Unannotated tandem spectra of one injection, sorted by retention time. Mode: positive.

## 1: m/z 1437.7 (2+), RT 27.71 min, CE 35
**>25%** 439.5 / 597.4 / 615.3 / 633.0 / 1266.0 / 1274.3 / 1275.3 / 1355.9 / 1356.8
**5-25%** 421.3 / 517.8 / 553.2 / 579.3 / 595.5 / 747.1 / 767.4 / 936.8 / 937.5 / 1346.1 / 1358.5 / 1897.6 / 1899.1

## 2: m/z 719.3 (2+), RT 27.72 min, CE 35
**>25%** 249.4 / 304.1 / 400.2 / 411.3 / 442.3 / 493.0 / 619.1 / 699.9 / 945.1 / 975.3
**5-25%** 682.4

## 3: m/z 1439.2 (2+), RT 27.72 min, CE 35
**>25%** 439.4 / 597.4 / 615.3 / 616.4 / 975.1 / 1274.4 / 1275.1 / 1275.9 / 1355.4 / 1356.3 / 1357.0
**5-25%** 421.4 / 457.3 / 579.5 / 598.2 / 633.2 / 650.9 / 936.9 / 976.2 / 1094.0 / 1094.9 / 1899.8

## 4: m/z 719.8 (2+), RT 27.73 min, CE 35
**>25%** 974.9 / 1107.0
**5-25%** 218.2 / 330.8 / 457.3 / 474.6 / 590.7 / 591.4 / 630.3 / 637.0 / 666.5 / 842.2 / 976.6 / 1107.8 / 1257.4
**<5%** 270.8 / 383.2 / 575.6 / 847.1

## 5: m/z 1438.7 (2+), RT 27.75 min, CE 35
**>25%** 457.4 / 615.4 / 975.0 / 1356.1
**5-25%** 421.5 / 439.5 / 579.5 / 597.4 / 616.4 / 632.9 / 650.7 / 919.1 / 936.8 / 938.0 / 1095.4 / 1265.5 / 1274.4 / 1275.0 / 1275.8 / 1357.1 / 1358.1 / 1898.7

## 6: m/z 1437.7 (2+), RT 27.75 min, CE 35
**>25%** 439.4 / 615.5 / 1275.1 / 1355.2 / 1356.2
**5-25%** 421.6 / 500.5 / 579.5 / 597.1 / 633.2 / 637.1 / 918.9 / 937.0 / 945.1 / 1094.2 / 1107.2 / 1265.9 / 1357.1 / 1736.9 / 1895.8 / 1896.8 / 1898.3

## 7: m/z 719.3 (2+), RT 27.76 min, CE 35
**>25%** 319.5 / 331.0 / 362.5 / 411.2 / 412.3 / 439.1 / 457.5 / 475.0 / 492.9 / 518.4 / 558.5 / 574.6 / 615.4 / 663.4 / 699.5 / 701.6 / 975.1
**5-25%** 465.3 / 551.5 / 575.7 / 702.6 / 1107.1

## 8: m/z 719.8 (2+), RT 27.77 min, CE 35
**>25%** 613.2 / 636.9 / 700.5 / 830.1 / 975.1 / 975.9 / 1107.2
**5-25%** 211.2 / 331.1 / 475.1 / 478.5 / 500.7 / 546.5 / 557.4 / 575.7 / 596.5 / 610.3 / 633.0 / 672.9 / 1072.3 / 1096.6
**<5%** 702.4

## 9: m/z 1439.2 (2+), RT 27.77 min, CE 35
**>25%** 439.4 / 615.3 / 632.9 / 1275.0 / 1355.8 / 1356.7
**5-25%** 421.6 / 457.6 / 579.6 / 597.4 / 616.5 / 813.1 / 937.2 / 975.1 / 976.0 / 1094.4 / 1268.7 / 1276.1 / 1357.7 / 1898.3 / 1899.4 / 1900.5

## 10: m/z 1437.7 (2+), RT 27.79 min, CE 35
**>25%** 439.3 / 457.4 / 597.5 / 615.3 / 936.8 / 1274.5 / 1355.2 / 1355.9
**5-25%** 405.3 / 421.5 / 481.6 / 579.4 / 632.7 / 633.3 / 636.1 / 637.3 / 769.1 / 795.1 / 813.5 / 865.0 / 975.3 / 1898.4

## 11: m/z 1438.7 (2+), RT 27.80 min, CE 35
**>25%** 439.4 / 457.5 / 597.3 / 615.3 / 633.1 / 1275.1 / 1355.7 / 1356.6
**5-25%** 421.2 / 579.6 / 598.4 / 813.0 / 901.1 / 936.3 / 937.2 / 975.0 / 975.9 / 1076.9 / 1276.2 / 1346.8 / 1898.5 / 1899.8

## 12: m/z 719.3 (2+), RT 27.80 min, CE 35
**>25%** 539.0 / 699.8 / 1107.1
**5-25%** 237.2 / 331.2 / 398.2 / 428.2 / 450.9 / 457.1 / 475.1 / 510.0 / 572.7 / 581.3 / 591.5 / 605.2 / 620.7 / 666.3 / 687.5 / 702.9 / 773.9 / 975.2 / 1109.1

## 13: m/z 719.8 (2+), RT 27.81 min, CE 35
**>25%** 475.2 / 614.8 / 629.7 / 658.6 / 700.6 / 830.5 / 863.3 / 914.5 / 975.0 / 1106.9 / 1109.4
**5-25%** 314.2 / 365.2 / 446.5 / 524.8 / 554.4 / 559.9 / 657.3 / 701.4 / 916.8 / 958.0 / 975.9

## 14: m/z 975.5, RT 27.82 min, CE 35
**>25%** 421.3 / 439.4 / 457.3 / 597.2 / 615.2 / 633.1
**5-25%** 579.6 / 613.4 / 616.2 / 632.5 / 650.9 / 813.2
**<5%** 320.9 / 351.3 / 381.2 / 422.4 / 458.5 / 474.4 / 483.1 / 598.4 / 811.2 / 812.5

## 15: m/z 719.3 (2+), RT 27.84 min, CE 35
**>25%** 391.1 / 411.0 / 473.9 / 668.4 / 698.9 / 699.5 / 701.5 / 819.9 / 971.9 / 1108.3
**5-25%** 309.7 / 402.7 / 457.1 / 475.0 / 492.7 / 497.2 / 517.4 / 601.2 / 622.3 / 703.4 / 975.3 / 1242.7

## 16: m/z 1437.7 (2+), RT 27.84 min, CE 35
**>25%** 439.5 / 457.6 / 475.5 / 597.5 / 615.0 / 615.6 / 1064.7 / 1274.6 / 1347.8 / 1356.3
**5-25%** 419.5 / 505.2 / 633.2 / 679.2 / 729.3 / 974.9 / 1095.3 / 1275.3 / 1286.6 / 1352.2 / 1897.3 / 1898.6

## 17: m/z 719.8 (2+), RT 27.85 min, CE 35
**>25%** 483.3 / 529.2 / 590.3 / 622.3 / 664.3 / 701.1 / 957.1 / 975.3 / 1107.4
**5-25%** 360.5 / 378.1 / 383.2 / 415.2 / 475.2 / 492.8 / 555.2 / 597.7 / 628.5 / 646.9 / 682.1 / 700.5 / 897.7

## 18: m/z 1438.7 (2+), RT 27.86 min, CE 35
**>25%** 421.6 / 439.4 / 457.4 / 615.3 / 937.2 / 974.9 / 1094.8 / 1107.1 / 1274.6 / 1275.4 / 1355.8 / 1356.7
**5-25%** 553.7 / 579.5 / 597.1 / 597.8 / 625.0 / 633.5 / 936.5 / 975.8 / 1766.0 / 1900.2

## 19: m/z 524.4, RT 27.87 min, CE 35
**>25%** 184.1 / 506.4 / 507.5
**<5%** 185.2 / 504.5

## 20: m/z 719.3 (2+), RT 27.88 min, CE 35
**>25%** 261.3 / 492.9 / 574.3 / 603.9 / 653.5 / 702.6 / 884.1 / 893.6 / 1107.1
**5-25%** 379.2 / 474.9 / 478.7 / 491.3 / 529.7 / 537.6 / 576.6 / 582.1 / 700.5 / 829.5 / 906.0

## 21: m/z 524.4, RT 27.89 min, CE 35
**>25%** 184.1 / 506.4 / 507.4
**5-25%** 504.4
**<5%** 185.1 / 505.4

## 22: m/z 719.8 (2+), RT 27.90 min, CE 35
**>25%** 573.2 / 701.5 / 800.5 / 875.1 / 975.1 / 976.0 / 1071.5
**5-25%** 313.3 / 331.1 / 500.9 / 559.6 / 565.7 / 605.6 / 637.0 / 700.3 / 799.0 / 1043.3 / 1052.8 / 1107.1 / 1113.0

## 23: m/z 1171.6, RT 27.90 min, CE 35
**>25%** 423.3 / 441.2 / 567.0 / 579.5 / 581.2 / 583.3 / 585.0 / 725.1 / 743.2 / 747.1 / 761.0 / 1008.8 / 1009.4
**5-25%** 365.1 / 395.6 / 459.2 / 680.1 / 814.7 / 833.4 / 990.8 / 991.5 / 1006.8

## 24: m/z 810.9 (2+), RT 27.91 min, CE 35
**>25%** 679.9 / 680.6 / 736.7
**5-25%** 665.9 / 666.6 / 722.4 / 723.0 / 727.7 / 737.6 / 788.1 / 789.3 / 793.1 / 794.1 / 1065.5 / 1164.5 / 1165.6 / 1221.6
**<5%** 308.3 / 994.5 / 1066.7 / 1166.6 / 1222.6

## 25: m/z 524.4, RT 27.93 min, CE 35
**>25%** 184.1 / 506.4 / 507.4
**<5%** 185.2 / 504.5

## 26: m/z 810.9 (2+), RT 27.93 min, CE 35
**>25%** 679.8 / 680.5 / 736.7
**5-25%** 665.9 / 666.6 / 722.6 / 727.8 / 737.6 / 788.1 / 793.1 / 794.0 / 994.4 / 1065.5 / 1164.6 / 1165.7 / 1221.6
**<5%** 308.2 / 681.4 / 723.6 / 789.1 / 1066.6 / 1222.6

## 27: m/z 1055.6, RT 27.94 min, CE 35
**>25%** 421.5 / 423.5 / 439.3 / 485.4 / 547.2 / 565.3 / 581.1 / 597.3 / 599.0 / 609.5 / 615.3 / 616.9 / 723.4 / 747.0 / 758.9 / 769.5 / 776.7 / 905.1 / 909.0 / 922.9 / 989.5 / 1021.4

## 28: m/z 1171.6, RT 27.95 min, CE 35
**>25%** 405.5 / 423.5 / 566.9 / 581.3 / 585.3 / 599.7 / 725.2 / 741.2 / 777.5 / 1009.1 / 1024.8 / 1116.1
**5-25%** 395.7 / 441.4 / 583.1 / 585.9 / 738.9 / 742.8 / 747.3 / 834.2 / 961.5 / 1006.9

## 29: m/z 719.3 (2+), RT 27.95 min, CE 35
**>25%** 337.6 / 474.3 / 490.8 / 495.0 / 569.5 / 575.5 / 603.5 / 605.5 / 700.5 / 810.2 / 825.1 / 845.7 / 1019.0
**5-25%** 255.3 / 439.3 / 440.2 / 533.2 / 577.5 / 607.2 / 680.6 / 699.4 / 875.4

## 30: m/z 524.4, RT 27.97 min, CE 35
**>25%** 184.1 / 506.4
**5-25%** 504.4 / 507.5
**<5%** 185.1

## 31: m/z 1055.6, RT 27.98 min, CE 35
**>25%** 421.4 / 439.4 / 455.4 / 579.4 / 583.1 / 597.3 / 609.3 / 723.2 / 741.0 / 747.0 / 758.5
**5-25%** 351.1 / 423.1 / 457.2 / 567.1 / 581.3 / 607.6 / 614.2 / 649.4 / 776.2 / 920.9 / 988.4

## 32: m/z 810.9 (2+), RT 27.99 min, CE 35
**>25%** 666.1 / 680.1 / 736.3 / 737.0 / 737.6 / 788.2 / 1164.6
**5-25%** 667.1 / 671.3 / 681.0 / 722.5 / 723.1 / 727.5 / 789.0 / 792.9 / 793.6 / 1065.6 / 1066.6 / 1165.6 / 1166.7 / 1221.6 / 1222.6

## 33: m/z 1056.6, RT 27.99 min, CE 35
**>25%** 421.5 / 439.3 / 457.4 / 565.4 / 583.1 / 597.4 / 600.6 / 601.5 / 609.3 / 741.1 / 747.0 / 758.7 / 909.2 / 923.1
**5-25%** 547.5 / 548.6 / 579.5 / 581.1 / 743.0 / 759.4 / 762.4 / 777.2

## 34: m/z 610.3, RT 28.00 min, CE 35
**>25%** 397.2 / 448.3
**5-25%** 195.1 / 236.1 / 365.2 / 368.3 / 398.3 / 436.3 / 449.3 / 577.3 / 578.4
**<5%** 174.1 / 366.3 / 369.2 / 395.2 / 399.4 / 404.1 / 413.3 / 434.3 / 437.3 / 450.3 / 592.4

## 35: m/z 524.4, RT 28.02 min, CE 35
**>25%** 184.1 / 506.4
**5-25%** 507.6
**<5%** 185.2 / 504.5

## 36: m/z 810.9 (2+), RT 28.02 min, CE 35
**>25%** 666.2 / 679.9 / 680.6 / 736.4 / 737.1 / 788.1 / 1164.6
**5-25%** 308.3 / 722.5 / 723.1 / 727.8 / 737.9 / 789.1 / 793.7 / 794.7 / 994.6 / 1065.6 / 1066.5 / 1165.6 / 1166.7 / 1221.6 / 1222.7

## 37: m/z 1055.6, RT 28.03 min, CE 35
**>25%** 308.7 / 421.3 / 439.5 / 457.4 / 579.2 / 601.2 / 609.5 / 747.2 / 758.7 / 777.0 / 907.5 / 943.3 / 966.6
**5-25%** 403.6 / 556.7 / 565.3 / 577.3 / 583.3 / 633.1 / 741.2 / 776.1 / 811.5

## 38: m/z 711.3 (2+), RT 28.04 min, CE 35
**>25%** 462.1 / 495.6 / 541.4 / 582.4 / 597.6 / 598.6 / 599.4 / 613.0 / 619.5 / 627.7 / 675.7 / 680.4 / 681.3 / 692.6
**5-25%** 244.5 / 307.1 / 317.6 / 527.8 / 567.4 / 579.4 / 596.4 / 600.8

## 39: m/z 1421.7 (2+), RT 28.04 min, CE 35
**>25%** 439.3 / 493.7 / 579.3 / 615.3 / 621.2 / 633.3 / 813.1 / 847.6 / 937.3 / 978.0 / 1274.9 / 1275.5 / 1347.9
**5-25%** 457.6 / 517.4 / 570.9 / 919.4 / 1127.4 / 1257.9 / 1265.1 / 1332.6 / 1338.4

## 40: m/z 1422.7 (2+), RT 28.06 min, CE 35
**>25%** 439.4 / 457.4 / 597.3 / 615.3 / 633.0 / 1094.7 / 1266.8 / 1274.8 / 1275.6 / 1340.2 / 1348.3
**5-25%** 421.6 / 616.2 / 620.8 / 779.1 / 1189.6 / 1257.6 / 1330.8 / 1347.5 / 1349.8 / 1566.9 / 1883.3

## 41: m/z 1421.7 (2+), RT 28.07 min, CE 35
**>25%** 403.5 / 457.0 / 597.3 / 615.3 / 937.1 / 1275.0 / 1339.1 / 1348.6
**5-25%** 407.2 / 439.3 / 467.2 / 535.6 / 621.2 / 769.2 / 883.5 / 941.1 / 977.8 / 1256.0 / 1259.2 / 1701.6 / 1736.3 / 1889.1

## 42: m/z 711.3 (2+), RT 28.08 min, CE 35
**>25%** 430.3 / 597.7 / 598.5 / 599.7 / 600.7
**5-25%** 285.3 / 329.4 / 399.3 / 485.3 / 530.3 / 537.6 / 548.5 / 552.1 / 559.2 / 561.8 / 619.5 / 647.3 / 665.5 / 675.3 / 696.0 / 813.5 / 864.5

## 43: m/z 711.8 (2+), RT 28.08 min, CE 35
**>25%** 547.5 / 598.8 / 599.7 / 626.2 / 641.6 / 692.4 / 698.3 / 959.1
**5-25%** 305.2 / 331.1 / 381.4 / 406.6 / 561.7 / 634.4 / 675.0 / 693.7 / 958.1 / 959.8 / 968.8 / 1028.8 / 1091.6 / 1097.6

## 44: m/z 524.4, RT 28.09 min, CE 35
**>25%** 184.1 / 506.4
**5-25%** 507.4
**<5%** 504.5

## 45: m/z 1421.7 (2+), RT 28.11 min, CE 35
**>25%** 457.6 / 597.4 / 615.3 / 1113.8 / 1339.3
**5-25%** 409.6 / 421.8 / 515.3 / 632.8 / 651.1 / 761.4 / 779.0 / 799.6 / 918.9 / 959.2 / 1124.7 / 1176.9 / 1239.9 / 1275.1 / 1567.0 / 1882.1 / 1905.4

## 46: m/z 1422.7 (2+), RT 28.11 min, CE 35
**>25%** 421.5 / 615.3 / 633.2 / 813.3 / 1251.6 / 1274.8 / 1339.7 / 1340.6
**5-25%** 439.6 / 457.3 / 597.3 / 779.1 / 936.8 / 959.3 / 1094.9 / 1257.7 / 1259.1 / 1275.7 / 1348.0 / 1566.7 / 1881.8 / 1883.2

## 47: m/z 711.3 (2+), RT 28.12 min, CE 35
**>25%** 597.6 / 598.5
**5-25%** 317.2 / 599.6 / 600.7 / 837.0 / 958.6 / 1025.8 / 1090.9 / 1091.9
**<5%** 280.3 / 297.1 / 318.3 / 376.3 / 439.5 / 468.6 / 518.2 / 615.3 / 673.9 / 931.1 / 943.2 / 959.3

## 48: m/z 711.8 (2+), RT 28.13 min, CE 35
**>25%** 449.8 / 481.8 / 557.8 / 595.0 / 598.7 / 622.1 / 638.9 / 959.3 / 1006.6
**5-25%** 451.2 / 555.8 / 568.1 / 578.5 / 579.3 / 597.1 / 599.6 / 675.3 / 679.4 / 693.6 / 765.8 / 990.5 / 998.5

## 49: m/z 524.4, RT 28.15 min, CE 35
**>25%** 184.1 / 506.4 / 507.4
**<5%** 504.4

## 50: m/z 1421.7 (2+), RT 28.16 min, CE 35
**>25%** 411.8 / 421.4 / 457.4 / 597.4 / 615.4 / 621.0 / 632.7 / 697.5 / 795.1 / 813.3 / 959.2 / 1095.1 / 1113.0 / 1275.0 / 1340.0
**5-25%** 650.6 / 814.6 / 919.4 / 979.3 / 1124.1 / 1349.0 / 1750.5

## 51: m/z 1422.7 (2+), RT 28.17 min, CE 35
**>25%** 457.1 / 615.4 / 633.0 / 1275.0 / 1339.8 / 1348.1
**5-25%** 421.5 / 439.5 / 579.4 / 597.5 / 797.0 / 813.0 / 936.9 / 958.9 / 1266.1 / 1267.4 / 1276.0 / 1332.9 / 1338.6 / 1340.6 / 1346.9 / 1444.7

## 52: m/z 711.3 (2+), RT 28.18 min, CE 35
**>25%** 558.5 / 597.5 / 598.5 / 599.5 / 675.0 / 689.7 / 991.1
**5-25%** 214.2 / 396.6 / 426.7 / 444.2 / 480.3 / 539.1 / 557.3 / 579.8 / 580.5 / 593.4 / 600.2 / 608.4 / 634.0 / 692.0 / 849.5

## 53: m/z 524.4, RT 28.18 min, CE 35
**>25%** 184.0 / 506.4 / 507.5
**<5%** 185.2 / 504.4

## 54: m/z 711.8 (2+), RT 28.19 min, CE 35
**>25%** 386.5 / 442.3 / 460.8 / 559.7 / 598.5 / 599.7 / 600.6 / 649.1 / 692.6 / 834.6 / 841.6 / 960.1
**5-25%** 380.0 / 392.9 / 498.2 / 558.7 / 589.7 / 596.6 / 597.2 / 599.1 / 765.6 / 959.1

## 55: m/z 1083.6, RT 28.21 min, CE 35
**>25%** 419.4 / 437.3 / 455.3 / 581.2 / 595.4 / 631.1 / 739.2 / 937.1
**5-25%** 379.4 / 563.1 / 577.3 / 598.7 / 599.3 / 613.3 / 745.0 / 756.9 / 774.5 / 775.1 / 966.7
**<5%** 401.6 / 409.5 / 601.4

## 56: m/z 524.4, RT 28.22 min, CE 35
**>25%** 184.1 / 506.4
**5-25%** 507.5
**<5%** 185.2 / 504.4

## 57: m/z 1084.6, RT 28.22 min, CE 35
**>25%** 419.3 / 437.3 / 455.3 / 581.3 / 595.2 / 739.1 / 757.0 / 775.0 / 937.1
**5-25%** 420.4 / 438.4 / 563.2 / 580.6 / 582.4 / 596.4 / 599.1 / 613.1 / 631.2 / 740.2 / 745.0 / 938.1
**<5%** 756.3

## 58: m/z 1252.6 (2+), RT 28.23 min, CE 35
**>25%** 437.4 / 455.3 / 457.3 / 581.4 / 597.4 / 937.1 / 1083.2 / 1184.7 / 1275.2
**5-25%** 439.6 / 595.3 / 599.3 / 615.6 / 756.9 / 775.0 / 813.4 / 1090.1 / 1096.9 / 1171.1 / 1178.9 / 1420.4 / 1421.4

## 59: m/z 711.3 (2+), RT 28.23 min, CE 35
**>25%** 597.8 / 598.9 / 693.4
**5-25%** 374.5 / 473.1 / 550.3 / 561.5 / 568.0 / 579.4 / 582.8 / 592.4 / 599.6 / 612.3 / 626.0 / 634.6 / 692.5 / 695.5 / 878.4 / 1129.4
**<5%** 310.2 / 541.7 / 571.0

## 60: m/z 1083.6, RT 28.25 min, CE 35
**>25%** 419.4 / 437.4 / 455.3 / 581.4 / 595.5 / 599.3 / 631.2 / 739.1 / 756.9 / 775.2 / 937.1
**5-25%** 379.4 / 407.4 / 409.4 / 563.4 / 577.4 / 580.8 / 594.9 / 613.5 / 744.8 / 774.5
**<5%** 598.6

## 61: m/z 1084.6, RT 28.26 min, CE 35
**>25%** 437.3 / 581.1 / 595.2 / 739.1 / 757.0 / 775.1 / 937.1
**5-25%** 419.4 / 438.4 / 455.2 / 563.2 / 582.2 / 596.3 / 599.2 / 613.1 / 631.0 / 632.2 / 740.1 / 745.1 / 758.1 / 776.2 / 938.1

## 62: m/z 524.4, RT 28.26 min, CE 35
**>25%** 184.2 / 506.4 / 507.5
**<5%** 185.1

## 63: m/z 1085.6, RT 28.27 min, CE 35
**>25%** 437.2 / 455.2 / 581.2 / 595.3 / 599.1 / 739.1 / 740.2 / 775.0 / 937.1 / 938.1
**5-25%** 419.4 / 438.2 / 456.1 / 582.1 / 596.3 / 600.3 / 613.2 / 631.2 / 745.1 / 756.4 / 757.0 / 757.9

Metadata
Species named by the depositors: Glycine max
Mass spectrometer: LTQ-FT (Thermo Fisher Scientific)
This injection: organism: Glycine max; tissue: green seed; cultivar: Kamogawashichiri
Title: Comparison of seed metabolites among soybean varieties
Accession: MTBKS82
